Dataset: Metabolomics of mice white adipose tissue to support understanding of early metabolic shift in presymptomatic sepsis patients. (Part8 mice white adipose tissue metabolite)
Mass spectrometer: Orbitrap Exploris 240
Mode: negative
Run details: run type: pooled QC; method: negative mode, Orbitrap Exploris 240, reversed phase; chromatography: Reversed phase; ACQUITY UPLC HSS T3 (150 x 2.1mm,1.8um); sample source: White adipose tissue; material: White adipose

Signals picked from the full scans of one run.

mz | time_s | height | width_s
134.865 | 284 | 4.0e5 | 29
102.949 | 284 | 3.7e5 | 11
231.135 | 285 | 3.1e5 | 3
170.871 | 285 | 3.1e5 | 26
128.878 | 285 | 2.0e5 | 26
172.868 | 285 | 2.0e5 | 26
326.830 | 285 | 2.0e5 | 26
126.881 | 286 | 3.1e5 | 24
321.049 | 288 | 1.2e6 | 3
337.044 | 288 | 8.3e5 | 3
145.931 | 295 | 1.2e6 | 59
227.894 | 295 | 4.4e5 | 15
135.902 | 296 | 1.2e6 | 15
215.868 | 296 | 1.2e6 | 13
125.873 | 296 | 1.0e6 | 13
217.866 | 296 | 7.4e5 | 13
127.870 | 296 | 6.5e5 | 13
207.837 | 296 | 3.9e5 | 13
205.840 | 296 | 3.5e5 | 13
197.902 | 296 | 2.5e5 | 15
219.845 | 296 | 2.5e5 | 31
225.897 | 298 | 1.4e6 | 15
137.899 | 298 | 3.7e5 | 15
201.124 | 300 | 4.0e5 | 3
180.900 | 301 | 3.5e5 | 26
136.910 | 301 | 3.0e5 | 26
68.996 | 303 | 9.2e5 | 27
401.967 | 303 | 2.9e5 | 5
259.130 | 303 | 2.6e5 | 3
267.074 | 303 | 1.2e7 | 3
112.986 | 303 | 3.9e6 | 4
381.066 | 303 | 3.5e6 | 3
325.108 | 303 | 3.4e6 | 3
330.069 | 303 | 8.7e5 | 3
535.155 | 303 | 6.7e5 | 3
391.938 | 303 | 5.8e5 | 4
303.050 | 303 | 5.4e5 | 3
411.996 | 303 | 5.0e5 | 3
413.004 | 303 | 4.0e5 | 3
360.071 | 304 | 2.7e5 | 3
125.873 | 308 | 7.6e5 | 12
201.125 | 308 | 2.5e5 | 3
309.113 | 309 | 4.1e5 | 3
251.079 | 311 | 1.8e6 | 3
396.001 | 311 | 3.9e5 | 3
102.949 | 311 | 3.7e5 | 17
375.943 | 311 | 3.3e5 | 3
385.972 | 311 | 3.9e5 | 3
360.071 | 313 | 1.6e6 | 3
187.109 | 314 | 2.1e5 | 3
266.089 | 316 | 1.3e6 | 3
229.874 | 316 | 3.0e5 | 26
225.897 | 318 | 1.3e6 | 26
135.902 | 318 | 1.1e6 | 26
215.869 | 318 | 9.9e5 | 16
125.873 | 318 | 9.3e5 | 3
217.866 | 318 | 6.3e5 | 9
227.894 | 318 | 4.1e5 | 26
137.899 | 318 | 3.6e5 | 27
221.947 | 318 | 3.0e5 | 42
207.837 | 318 | 3.0e5 | 8
219.845 | 318 | 2.6e5 | 25
205.840 | 318 | 2.6e5 | 8
197.902 | 318 | 2.4e5 | 17
211.918 | 318 | 2.1e5 | 25
215.140 | 319 | 3.0e5 | 3
283.068 | 320 | 2.1e6 | 3
397.061 | 320 | 2.8e5 | 3
344.076 | 321 | 3.9e6 | 3
68.996 | 321 | 7.8e5 | 14
468.942 | 321 | 2.8e5 | 3
444.002 | 321 | 2.7e5 | 3
478.971 | 321 | 2.6e5 | 3
488.999 | 321 | 2.6e5 | 3
136.910 | 322 | 3.4e5 | 26
160.842 | 322 | 6.2e5 | 35
162.839 | 322 | 5.7e5 | 54
126.881 | 322 | 3.8e5 | 27
170.871 | 322 | 3.5e5 | 26
128.878 | 322 | 2.4e5 | 27
335.065 | 326 | 2.0e6 | 3
459.930 | 326 | 3.3e5 | 3
469.959 | 326 | 2.1e5 | 3
341.084 | 327 | 6.8e5 | 3
172.868 | 327 | 2.4e5 | 25
336.859 | 328 | 3.8e5 | 27
180.900 | 328 | 3.7e5 | 26
326.830 | 328 | 2.1e5 | 25
205.840 | 329 | 2.7e5 | 8
207.837 | 329 | 2.6e5 | 8
317.045 | 330 | 1.5e6 | 5
558.161 | 330 | 4.5e5 | 2
307.016 | 330 | 2.8e5 | 2
512.156 | 330 | 2.3e5 | 4
444.168 | 331 | 3.5e6 | 3
490.174 | 331 | 1.9e6 | 3
617.298 | 331 | 1.8e6 | 3
68.996 | 331 | 1.3e6 | 10
308.023 | 331 | 1.1e6 | 4
744.421 | 331 | 8.2e5 | 2
461.220 | 331 | 8.0e5 | 3
571.292 | 331 | 6.4e5 | 3
297.995 | 331 | 6.0e5 | 4
273.055 | 331 | 3.6e5 | 4
310.020 | 331 | 3.4e5 | 4
475.983 | 331 | 2.8e5 | 5
607.269 | 331 | 2.2e5 | 3
241.083 | 331 | 9.3e6 | 3
112.986 | 331 | 6.8e6 | 5
277.060 | 331 | 6.4e6 | 3
287.088 | 331 | 6.1e6 | 3
355.076 | 331 | 4.2e6 | 4
172.122 | 331 | 3.7e6 | 3
231.932 | 331 | 2.0e6 | 4
445.175 | 331 | 1.9e6 | 3
187.942 | 331 | 1.8e6 | 5
318.052 | 331 | 1.6e6 | 4
129.019 | 331 | 1.4e6 | 3
414.212 | 331 | 1.0e6 | 3
304.079 | 331 | 8.0e5 | 3
435.147 | 331 | 6.6e5 | 3
202.079 | 331 | 6.6e5 | 5
85.029 | 331 | 5.3e5 | 3
359.055 | 331 | 3.4e5 | 3
513.163 | 331 | 2.8e5 | 3
588.344 | 331 | 2.8e5 | 3
616.290 | 331 | 2.5e5 | 3
171.116 | 331 | 2.3e5 | 3
232.932 | 331 | 2.1e5 | 5
513.129 | 332 | 1.1e6 | 3
640.253 | 332 | 6.3e5 | 3
443.162 | 332 | 3.6e5 | 3
489.167 | 332 | 2.1e5 | 3
386.006 | 333 | 5.8e5 | 3
375.977 | 333 | 4.9e5 | 3
145.931 | 333 | 1.3e6 | 3
308.994 | 334 | 8.6e5 | 3
428.068 | 334 | 8.2e5 | 3
436.118 | 334 | 7.9e5 | 3
310.002 | 334 | 6.2e5 | 3
299.973 | 334 | 5.4e5 | 3
164.072 | 334 | 4.5e5 | 3
482.124 | 334 | 3.7e5 | 3
289.945 | 334 | 3.1e5 | 3
265.004 | 334 | 2.3e5 | 3
178.978 | 335 | 9.2e5 | 68
160.842 | 335 | 7.1e5 | 74
102.949 | 335 | 3.5e5 | 11
164.836 | 335 | 2.3e5 | 75
206.973 | 336 | 1.0e6 | 88
207.931 | 337 | 2.3e5 | 38
357.089 | 337 | 3.3e5 | 3
239.903 | 337 | 2.2e5 | 78
188.986 | 338 | 4.9e5 | 3
217.119 | 341 | 4.3e5 | 3
219.845 | 342 | 2.6e5 | 45
229.874 | 343 | 2.9e5 | 67
225.897 | 344 | 1.3e6 | 67
135.902 | 344 | 1.2e6 | 68
215.869 | 344 | 1.0e6 | 12
125.873 | 344 | 8.9e5 | 13
137.899 | 344 | 4.1e5 | 58
207.837 | 344 | 3.1e5 | 13
205.840 | 344 | 3.0e5 | 13
218.103 | 348 | 2.9e6 | 3
306.992 | 348 | 6.9e5 | 3
332.096 | 348 | 4.6e5 | 3
271.015 | 348 | 4.1e5 | 3
258.146 | 348 | 3.0e5 | 3
308.000 | 348 | 2.5e5 | 3
342.968 | 348 | 2.5e5 | 3
308.989 | 348 | 2.0e5 | 3
187.109 | 350 | 2.2e5 | 3
201.124 | 352 | 8.5e5 | 3
227.894 | 353 | 4.3e5 | 67
231.135 | 353 | 3.8e5 | 3
187.861 | 355 | 2.3e5 | 73
172.868 | 355 | 2.8e5 | 87
235.926 | 357 | 1.4e6 | 87
172.991 | 357 | 2.8e6 | 3
259.130 | 359 | 6.9e5 | 3
868.413 | 359 | 2.7e5 | 3
102.949 | 360 | 3.8e5 | 18
582.191 | 362 | 2.8e5 | 3
68.996 | 364 | 9.4e5 | 26
703.833 | 364 | 4.7e5 | 3
251.104 | 364 | 2.6e5 | 3
278.115 | 365 | 2.1e5 | 3
212.002 | 367 | 4.8e5 | 3
136.910 | 367 | 4.6e5 | 36
229.156 | 367 | 3.8e5 | 3
68.996 | 368 | 1.1e6 | 4
126.881 | 369 | 4.7e5 | 46
180.900 | 370 | 5.1e5 | 103
128.878 | 370 | 3.2e5 | 86
102.949 | 371 | 4.0e5 | 9
190.054 | 371 | 2.0e5 | 3
235.109 | 372 | 4.4e5 | 3
265.119 | 372 | 3.7e5 | 3
162.839 | 373 | 6.5e5 | 75
185.845 | 374 | 2.2e5 | 70
183.848 | 374 | 3.0e5 | 74
293.114 | 376 | 3.3e5 | 3
102.949 | 377 | 4.2e5 | 6
311.943 | 378 | 8.8e5 | 4
301.914 | 378 | 7.7e5 | 3
303.911 | 378 | 3.1e5 | 4
291.885 | 378 | 2.7e5 | 3
282.989 | 378 | 2.5e5 | 4
229.156 | 379 | 1.8e6 | 3
374.078 | 379 | 4.2e5 | 3
364.049 | 379 | 3.1e5 | 3
68.996 | 380 | 1.1e6 | 15
102.949 | 380 | 4.0e5 | 15
170.871 | 382 | 4.5e5 | 87
136.910 | 384 | 5.0e5 | 66
391.116 | 385 | 1.8e6 | 3
277.123 | 385 | 1.1e6 | 3
313.100 | 385 | 5.9e5 | 3
340.118 | 385 | 5.1e5 | 3
366.011 | 385 | 2.7e5 | 3
293.151 | 387 | 5.5e5 | 3
862.457 | 387 | 2.1e5 | 3
68.996 | 388 | 1.1e6 | 5
126.881 | 389 | 4.4e5 | 31
243.171 | 389 | 2.2e5 | 3
261.128 | 390 | 3.0e5 | 3
230.997 | 392 | 1.5e6 | 3
263.140 | 392 | 1.4e6 | 3
408.063 | 392 | 3.3e5 | 3
398.034 | 392 | 2.3e5 | 3
302.151 | 394 | 2.1e5 | 3
327.135 | 395 | 2.4e5 | 3
243.171 | 396 | 9.0e5 | 3
187.007 | 396 | 3.3e5 | 3
211.918 | 396 | 3.0e5 | 86
388.094 | 396 | 2.4e5 | 3
102.949 | 398 | 3.5e5 | 7
68.996 | 399 | 1.3e6 | 17
243.171 | 401 | 5.9e5 | 3
193.877 | 403 | 2.2e5 | 73
277.156 | 407 | 5.8e5 | 3
100.934 | 407 | 2.4e5 | 17
513.255 | 408 | 2.2e5 | 3
102.949 | 409 | 3.3e5 | 36
328.224 | 409 | 3.3e5 | 3
68.996 | 411 | 1.3e6 | 12
277.156 | 411 | 1.1e6 | 3
186.114 | 411 | 6.8e5 | 3
422.078 | 411 | 2.4e5 | 3
126.881 | 411 | 3.3e5 | 16
357.128 | 414 | 2.3e5 | 3
289.141 | 414 | 2.3e5 | 3
311.140 | 415 | 2.1e5 | 3
348.193 | 416 | 8.0e5 | 3
384.175 | 417 | 2.1e5 | 3
171.066 | 420 | 4.6e5 | 3
342.240 | 420 | 3.7e5 | 3
173.082 | 420 | 6.6e5 | 3
244.985 | 422 | 2.6e5 | 4
557.331 | 424 | 2.3e5 | 3
100.934 | 426 | 3.8e5 | 9
261.134 | 427 | 3.4e5 | 3
227.093 | 427 | 3.3e5 | 3
100.934 | 431 | 3.7e5 | 7
239.093 | 431 | 3.9e5 | 3
390.240 | 432 | 2.0e5 | 9
298.943 | 435 | 6.8e6 | 3
138.020 | 435 | 9.6e5 | 3
211.098 | 435 | 3.2e5 | 4
611.414 | 436 | 3.0e5 | 3
309.963 | 436 | 6.2e5 | 4
299.935 | 436 | 2.9e5 | 4
187.098 | 437 | 4.5e6 | 3
223.028 | 437 | 2.9e6 | 3
241.039 | 437 | 1.0e6 | 3
339.956 | 437 | 5.0e5 | 3
224.027 | 437 | 3.7e5 | 3
225.025 | 437 | 3.0e5 | 3
171.103 | 439 | 9.3e5 | 3
100.934 | 441 | 4.5e5 | 8
299.026 | 442 | 4.3e5 | 3
214.145 | 442 | 2.3e5 | 3
412.207 | 443 | 1.3e6 | 3
344.219 | 443 | 9.8e5 | 3
361.209 | 443 | 9.3e5 | 3
298.214 | 443 | 5.9e5 | 3
334.190 | 443 | 4.9e5 | 3
253.192 | 443 | 3.7e5 | 3
223.028 | 444 | 1.9e6 | 3
241.039 | 444 | 5.0e5 | 3
236.096 | 444 | 2.6e5 | 3
375.933 | 444 | 2.2e5 | 3
385.961 | 445 | 7.3e5 | 3
224.027 | 445 | 2.5e5 | 3
287.198 | 445 | 2.3e5 | 3
100.934 | 447 | 7.2e5 | 8
309.101 | 447 | 3.9e5 | 3
201.113 | 450 | 4.5e5 | 3
228.160 | 454 | 2.6e5 | 3
246.114 | 455 | 3.5e5 | 3
250.976 | 455 | 3.1e5 | 3
100.934 | 456 | 7.4e5 | 9
309.101 | 458 | 3.1e5 | 4
299.198 | 460 | 3.2e5 | 3
431.229 | 460 | 2.1e5 | 3
215.129 | 461 | 4.1e5 | 3
100.934 | 462 | 5.9e5 | 5
242.176 | 464 | 2.0e6 | 3
299.044 | 464 | 2.0e5 | 3
413.975 | 464 | 2.4e6 | 3
297.047 | 464 | 1.4e6 | 3
403.945 | 464 | 6.0e5 | 3
298.047 | 464 | 2.9e5 | 3
68.996 | 465 | 1.6e6 | 38
100.934 | 466 | 1.2e6 | 3
459.981 | 468 | 4.0e5 | 3
100.934 | 468 | 7.6e5 | 7
540.822 | 469 | 2.6e5 | 86
383.982 | 470 | 1.0e7 | 3
373.953 | 470 | 4.4e6 | 3
396.960 | 470 | 1.0e6 | 3
381.987 | 470 | 5.8e5 | 3
532.039 | 470 | 5.4e5 | 3
394.889 | 470 | 5.2e5 | 90
451.970 | 470 | 3.7e5 | 3
355.029 | 470 | 2.9e5 | 3
371.958 | 470 | 2.7e5 | 3
363.925 | 470 | 2.6e5 | 3
370.003 | 470 | 2.4e5 | 3
365.922 | 470 | 2.1e5 | 3
68.996 | 470 | 1.4e6 | 8
326.903 | 471 | 4.5e5 | 87
488.238 | 475 | 3.8e5 | 3
100.934 | 476 | 1.3e6 | 4
293.176 | 478 | 6.4e5 | 3
428.070 | 478 | 2.1e5 | 3
258.916 | 479 | 4.2e5 | 89
207.139 | 481 | 9.7e5 | 3
239.129 | 481 | 3.1e5 | 3
331.249 | 481 | 3.2e5 | 3
473.996 | 481 | 2.8e5 | 7
429.988 | 483 | 3.9e5 | 3
419.959 | 483 | 3.4e5 | 3
68.996 | 485 | 1.4e6 | 7
390.044 | 487 | 3.3e5 | 3
380.015 | 487 | 2.6e5 | 3
346.054 | 487 | 2.8e5 | 4
411.305 | 488 | 2.4e5 | 3
193.877 | 489 | 3.0e5 | 62
326.830 | 490 | 3.3e5 | 76
68.996 | 494 | 1.3e6 | 7
472.834 | 494 | 5.5e5 | 86
194.082 | 494 | 3.2e5 | 3
203.906 | 495 | 3.4e5 | 76
100.934 | 496 | 1.3e6 | 17
144.923 | 496 | 4.6e5 | 66
173.926 | 496 | 3.0e5 | 65
458.001 | 497 | 4.2e6 | 3
447.972 | 497 | 1.7e6 | 3
470.979 | 497 | 3.7e5 | 3
456.006 | 497 | 2.4e5 | 3
149.887 | 501 | 2.4e5 | 61
68.996 | 501 | 1.2e6 | 9
100.934 | 502 | 7.2e5 | 3
183.848 | 502 | 2.2e5 | 61
68.996 | 504 | 1.2e6 | 12
343.260 | 504 | 2.8e5 | 3
213.915 | 506 | 3.6e5 | 57
239.067 | 508 | 4.0e5 | 3
102.949 | 508 | 3.9e5 | 66
234.924 | 510 | 4.3e5 | 57
265.148 | 511 | 3.6e6 | 3
100.934 | 511 | 1.2e6 | 11
127.870 | 511 | 8.3e5 | 56
227.894 | 511 | 6.2e5 | 57
224.896 | 511 | 4.6e5 | 57
238.875 | 511 | 3.2e5 | 56
207.837 | 511 | 2.6e5 | 55
333.135 | 511 | 2.1e5 | 3
101.941 | 511 | 2.1e5 | 70
192.993 | 513 | 3.8e5 | 63
297.153 | 514 | 2.1e6 | 8
180.973 | 514 | 4.3e5 | 84
243.890 | 514 | 2.0e5 | 57
248.904 | 516 | 2.5e5 | 55
206.973 | 517 | 1.1e6 | 57
100.934 | 518 | 7.9e5 | 5
100.934 | 521 | 1.4e6 | 3
135.902 | 522 | 2.0e6 | 55
225.897 | 522 | 1.9e6 | 57
125.873 | 522 | 1.4e6 | 56
215.868 | 522 | 1.3e6 | 56
217.866 | 522 | 8.8e5 | 55
137.899 | 522 | 6.5e5 | 57
201.889 | 522 | 4.1e5 | 56
148.879 | 522 | 3.6e5 | 56
203.886 | 522 | 2.6e5 | 56
205.840 | 522 | 2.5e5 | 54
169.925 | 522 | 2.2e5 | 57
